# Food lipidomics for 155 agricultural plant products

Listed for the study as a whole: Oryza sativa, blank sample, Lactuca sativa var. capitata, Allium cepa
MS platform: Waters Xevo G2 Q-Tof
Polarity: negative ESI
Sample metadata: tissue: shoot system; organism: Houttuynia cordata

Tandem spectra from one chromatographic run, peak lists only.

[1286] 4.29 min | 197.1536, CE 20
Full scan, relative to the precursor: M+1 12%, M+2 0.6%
116.9307 / 999
104.4534 / 954

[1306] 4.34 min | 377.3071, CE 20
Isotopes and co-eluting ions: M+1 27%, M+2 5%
377.3050 / 999
360.2927 / 43
359.3436 / 28
359.2936 / 99
350.3238 / 37
282.2967 / 22
224.2037 / 28
224.1815 / 23
224.1651 / 25
223.1691 / 541
222.1615 / 40
221.1549 / 320
196.1743 / 88
195.1736 / 746
181.1625 / 55
177.1673 / 34
171.1378 / 140
169.1664 / 69
155.1415 / 352
153.1271 / 116
151.1505 / 30
109.0290 / 67

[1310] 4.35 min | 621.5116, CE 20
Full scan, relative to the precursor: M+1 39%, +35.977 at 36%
406.3263 / 629
405.3430 / 821
405.3116 / 940
401.3165 / 355
379.3127 / 163
377.2974 / 999
354.2132 / 163
253.1825 / 141
223.2185 / 185
198.1575 / 141
197.1546 / 148
162.0186 / 274

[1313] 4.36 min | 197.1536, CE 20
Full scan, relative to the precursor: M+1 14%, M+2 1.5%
197.1520 / 999
179.1644 / 32
179.1337 / 143
154.1357 / 28
153.1335 / 33

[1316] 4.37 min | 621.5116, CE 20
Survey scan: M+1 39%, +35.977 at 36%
520.4849 / 416
469.2108 / 999
406.3325 / 118
405.4668 / 199
391.3404 / 130
377.3062 / 155
251.2007 / 242
225.1459 / 273

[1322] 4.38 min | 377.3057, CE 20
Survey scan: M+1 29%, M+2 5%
377.3058 / 999
359.3011 / 39
350.2560 / 25
281.2780 / 21
225.1686 / 23
224.1735 / 45
223.1677 / 377
222.1562 / 23
221.1561 / 116
205.1630 / 37
196.1886 / 25
196.1754 / 52
195.2216 / 39
195.1746 / 412
177.1650 / 29
172.1348 / 31
171.1356 / 139
156.1454 / 53
155.1427 / 189
153.1284 / 99
148.0499 / 23
134.0383 / 36

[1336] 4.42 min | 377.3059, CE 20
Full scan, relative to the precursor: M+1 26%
377.3033 / 999
360.2979 / 19
359.2975 / 67
281.2848 / 46
224.1778 / 34
223.1835 / 82
223.1710 / 252
221.1707 / 23
221.1523 / 152
197.1892 / 21
197.1486 / 22
196.1819 / 63
195.1739 / 437
195.1378 / 22
177.1673 / 39
172.1451 / 17
171.1453 / 45
171.1326 / 23
155.1431 / 136
153.1299 / 90
147.0483 / 28
119.0514 / 35

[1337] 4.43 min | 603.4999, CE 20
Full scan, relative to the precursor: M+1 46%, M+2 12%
525.6880 / 24
433.3965 / 25
407.3499 / 79
406.3569 / 126
406.3358 / 361
405.3398 / 999
391.3102 / 31
378.2947 / 70
377.3834 / 88
377.3095 / 378
249.1654 / 23
225.1840 / 72
225.1737 / 143
223.1792 / 46
221.1598 / 94
216.0513 / 24
197.1554 / 313
195.1712 / 101
155.9706 / 35

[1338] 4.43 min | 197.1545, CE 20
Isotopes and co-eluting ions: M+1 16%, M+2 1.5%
197.1538 / 999
155.1416 / 75

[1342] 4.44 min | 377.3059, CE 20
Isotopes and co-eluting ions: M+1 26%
377.3066 / 999
360.2950 / 27
359.2953 / 104
281.2962 / 23
223.1690 / 381
221.1578 / 125
205.1575 / 27
196.1806 / 61
195.1716 / 465
195.1410 / 15
179.1413 / 19
177.1638 / 31
172.1379 / 24
171.1414 / 28
171.1342 / 54
169.1588 / 38
156.1435 / 36
155.1450 / 181
153.1339 / 66
153.1213 / 41
148.0503 / 24
134.0347 / 21

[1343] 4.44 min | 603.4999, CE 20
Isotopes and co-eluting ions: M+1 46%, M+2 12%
585.4052 / 31
502.3221 / 86
407.2749 / 49
406.3440 / 181
405.3379 / 999
379.3077 / 53
378.3021 / 200
377.3522 / 91
377.2946 / 547
309.3094 / 31
281.2827 / 42
251.2016 / 52
237.1862 / 30
226.1884 / 36
225.1868 / 112
223.2180 / 61
211.1710 / 71
197.1620 / 134
195.1683 / 28
183.1742 / 49

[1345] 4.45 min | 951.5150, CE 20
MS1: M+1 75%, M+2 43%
951.5135 / 999
908.5300 / 16
907.5118 / 60
906.5130 / 68
905.5099 / 114
629.2228 / 20
628.2076 / 61
627.2081 / 89
626.2062 / 86
568.1964 / 12
557.1888 / 83
556.1904 / 240
555.1882 / 459
554.1788 / 142
553.1747 / 35
551.1857 / 18
550.1841 / 13
542.1635 / 29
541.1646 / 103
540.1663 / 185
497.1848 / 20
482.1602 / 12

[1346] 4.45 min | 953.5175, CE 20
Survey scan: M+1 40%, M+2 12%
953.5161 / 999
951.5170 / 505
908.5080 / 57
907.5080 / 98
906.5114 / 101
905.5099 / 44
629.2101 / 53
628.2076 / 128
627.2062 / 105
626.2055 / 84
558.1923 / 52
557.1923 / 218
556.1918 / 429
555.1884 / 422
554.1799 / 168
553.1892 / 56
551.1930 / 35
543.1650 / 25
542.1671 / 102
541.1699 / 199
540.1660 / 197
497.1724 / 27

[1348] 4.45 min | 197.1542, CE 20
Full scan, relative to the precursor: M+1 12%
197.1556 / 999

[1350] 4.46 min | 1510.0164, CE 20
1510.0217 / 266
1312.8654 / 118
1311.8618 / 202
1284.8237 / 41
1283.8232 / 138
1133.7098 / 81
1132.6908 / 402
1131.6891 / 588
1117.6910 / 49
1105.6689 / 110
1104.6746 / 785
1103.6677 / 999
1072.6409 / 36
1071.7845 / 91
1071.6711 / 30
1071.6031 / 81
906.5168 / 40
905.5126 / 64
406.3537 / 48
405.3473 / 129
405.3305 / 354
377.3122 / 134

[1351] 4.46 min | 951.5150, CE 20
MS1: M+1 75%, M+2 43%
951.5155 / 999
908.5168 / 18
907.5159 / 53
906.5143 / 61
905.5112 / 102
629.2110 / 19
628.2139 / 61
627.2086 / 90
626.2048 / 110
568.2014 / 17
557.1943 / 64
556.1912 / 197
555.1895 / 397
554.1819 / 148
553.1774 / 35
552.1929 / 15
551.1921 / 19
550.1917 / 15
542.1689 / 33
541.1707 / 94
540.1670 / 195
497.1870 / 18

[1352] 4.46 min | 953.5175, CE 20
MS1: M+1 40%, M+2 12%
953.5161 / 999
951.5138 / 527
908.5197 / 57
907.5164 / 101
906.5085 / 145
905.5071 / 52
629.2138 / 61
628.2109 / 105
627.2053 / 114
626.2040 / 91
558.1957 / 48
557.1911 / 207
556.1912 / 413
555.1876 / 444
554.1809 / 164
553.1809 / 56
552.1983 / 26
543.1638 / 42
542.1675 / 82
541.1675 / 214
540.1661 / 197
497.1797 / 30

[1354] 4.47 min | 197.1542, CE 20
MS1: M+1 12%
197.1509 / 999

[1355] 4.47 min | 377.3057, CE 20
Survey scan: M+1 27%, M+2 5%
377.3047 / 999
360.2986 / 23
359.2935 / 92
259.1815 / 23
225.1757 / 27
223.1699 / 498
221.2695 / 19
221.2234 / 19
221.1868 / 19
221.1479 / 572
219.1683 / 37
196.1822 / 50
196.1472 / 24
195.1727 / 440
181.1577 / 22
171.1406 / 160
169.1640 / 27
161.0630 / 20
155.1413 / 260
153.1273 / 186
151.0371 / 49
119.0517 / 29

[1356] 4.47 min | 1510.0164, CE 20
1510.0294 / 199
1312.8804 / 77
1311.8618 / 207
1284.7860 / 38
1283.8215 / 149
1133.7178 / 43
1132.7078 / 469
1131.7115 / 866
1117.6588 / 57
1105.6774 / 91
1104.6699 / 999
1103.8557 / 29
1103.6707 / 977
1100.6697 / 27
1071.6464 / 78
905.5090 / 32
599.5643 / 64
555.1871 / 45
406.3333 / 64
405.3368 / 363
378.3041 / 27
377.3080 / 121

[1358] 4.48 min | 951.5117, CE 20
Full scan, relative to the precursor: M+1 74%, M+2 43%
951.5112 / 999
908.5322 / 16
907.5117 / 59
906.5096 / 73
905.5089 / 107
629.2101 / 19
628.2102 / 55
627.2078 / 103
626.1976 / 102
557.1887 / 96
556.1918 / 192
555.1882 / 400
554.1814 / 166
553.1773 / 37
552.2025 / 18
551.1950 / 27
550.1892 / 17
542.1682 / 41
541.1680 / 90
540.1647 / 197
497.1810 / 21
482.1586 / 15

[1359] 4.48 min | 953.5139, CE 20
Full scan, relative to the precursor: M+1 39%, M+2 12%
953.5158 / 999
951.5118 / 549
908.5164 / 64
907.5071 / 98
906.5131 / 149
905.5084 / 50
629.2106 / 54
628.2104 / 135
627.2078 / 119
626.2080 / 61
558.1884 / 62
557.1885 / 244
556.1887 / 423
555.1862 / 436
554.1827 / 161
553.1796 / 49
551.1937 / 39
550.1791 / 30
543.1643 / 31
542.1663 / 113
541.1688 / 199
540.1644 / 187

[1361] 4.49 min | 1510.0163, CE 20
1509.9958 / 420
1312.8608 / 94
1311.8513 / 88
1285.3790 / 33
1284.8639 / 38
1283.8502 / 33
1133.7183 / 50
1132.7042 / 325
1131.7037 / 579
1105.6604 / 278
1104.9307 / 28
1104.6741 / 867
1103.6738 / 999
1072.6415 / 49
1071.6534 / 60
1014.0360 / 51
905.5001 / 34
802.5764 / 40
405.3439 / 353
377.3113 / 90
225.1859 / 34
197.1578 / 36

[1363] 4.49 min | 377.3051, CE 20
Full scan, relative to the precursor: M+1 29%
377.2999 / 999
362.2875 / 36
360.2979 / 70
349.3262 / 67
323.2835 / 34
273.1788 / 27
225.1805 / 84
224.1840 / 73
223.2612 / 314
223.1708 / 589
222.1614 / 79
221.1517 / 323
197.1496 / 25
196.1781 / 136
195.1738 / 733
177.1626 / 31
171.1373 / 222
156.1375 / 54
155.1431 / 281
153.1303 / 146
151.1156 / 33
119.0523 / 47

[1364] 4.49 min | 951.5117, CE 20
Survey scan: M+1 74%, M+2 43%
951.5112 / 999
908.5278 / 16
907.5077 / 59
906.5056 / 81
905.5073 / 99
629.2166 / 13
628.2112 / 53
627.2059 / 87
626.1942 / 105
596.1889 / 12
557.1911 / 68
556.1900 / 177
555.1873 / 417
554.1819 / 141
553.1730 / 31
551.1917 / 22
550.1902 / 14
542.1604 / 37
541.1659 / 88
540.1663 / 165
497.1866 / 19
482.1610 / 13

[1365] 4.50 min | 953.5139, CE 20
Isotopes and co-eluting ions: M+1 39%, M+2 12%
953.5154 / 999
951.5114 / 579
908.5106 / 60
907.5076 / 111
906.5099 / 136
905.5091 / 52
629.2121 / 46
628.2069 / 130
627.2068 / 116
626.2005 / 89
596.1768 / 33
558.1917 / 60
557.1892 / 245
556.1886 / 412
555.1871 / 442
554.1807 / 136
553.1716 / 49
552.1902 / 32
551.1981 / 35
542.1653 / 115
541.1707 / 165
540.1618 / 204

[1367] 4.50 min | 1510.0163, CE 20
1510.0200 / 290
1312.9115 / 53
1311.9087 / 141
1311.8256 / 34
1284.7910 / 88
1283.7947 / 57
1133.9708 / 38
1133.7261 / 29
1132.7059 / 351
1132.6255 / 94
1131.6974 / 474
1118.6083 / 31
1105.6907 / 99
1104.6613 / 527
1103.6603 / 999
1100.6930 / 30
1071.6575 / 58
599.4647 / 33
406.3417 / 69
405.3302 / 192
377.3086 / 109
377.2884 / 52

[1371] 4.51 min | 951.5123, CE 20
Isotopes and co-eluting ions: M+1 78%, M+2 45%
951.5109 / 999
907.5164 / 74
906.5142 / 74
905.5042 / 97
629.2017 / 15
628.2070 / 63
627.2087 / 103
626.2029 / 107
596.1920 / 16
557.1925 / 74
556.1907 / 190
555.1890 / 451
554.1830 / 161
553.1755 / 51
552.1927 / 17
551.1918 / 26
550.1898 / 15
542.1676 / 31
541.1706 / 97
540.1678 / 195
501.0273 / 13
497.1754 / 15

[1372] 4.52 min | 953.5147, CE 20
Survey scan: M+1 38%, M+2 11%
953.5128 / 999
951.5106 / 518
908.5265 / 58
907.5130 / 84
906.5048 / 122
905.5090 / 34
629.2189 / 45
628.2108 / 99
627.2073 / 131
626.2083 / 59
558.1891 / 49
557.1941 / 218
556.1866 / 329
555.1890 / 408
554.1804 / 116
553.1802 / 47
552.1914 / 25
551.1970 / 30
542.1721 / 91
541.1720 / 156
540.1671 / 163
481.1556 / 25

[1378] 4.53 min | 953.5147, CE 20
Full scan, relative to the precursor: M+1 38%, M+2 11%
953.5186 / 999
951.5096 / 467
908.5233 / 60
907.5285 / 96
906.5101 / 121
905.5192 / 49
629.2191 / 76
628.2109 / 138
627.2056 / 98
626.2093 / 47
558.1805 / 51
557.1846 / 285
556.1956 / 477
555.1901 / 361
554.1842 / 114
553.1843 / 66
549.5383 / 55
543.1682 / 58
542.1718 / 117
541.1659 / 117
540.1672 / 163
499.1567 / 47
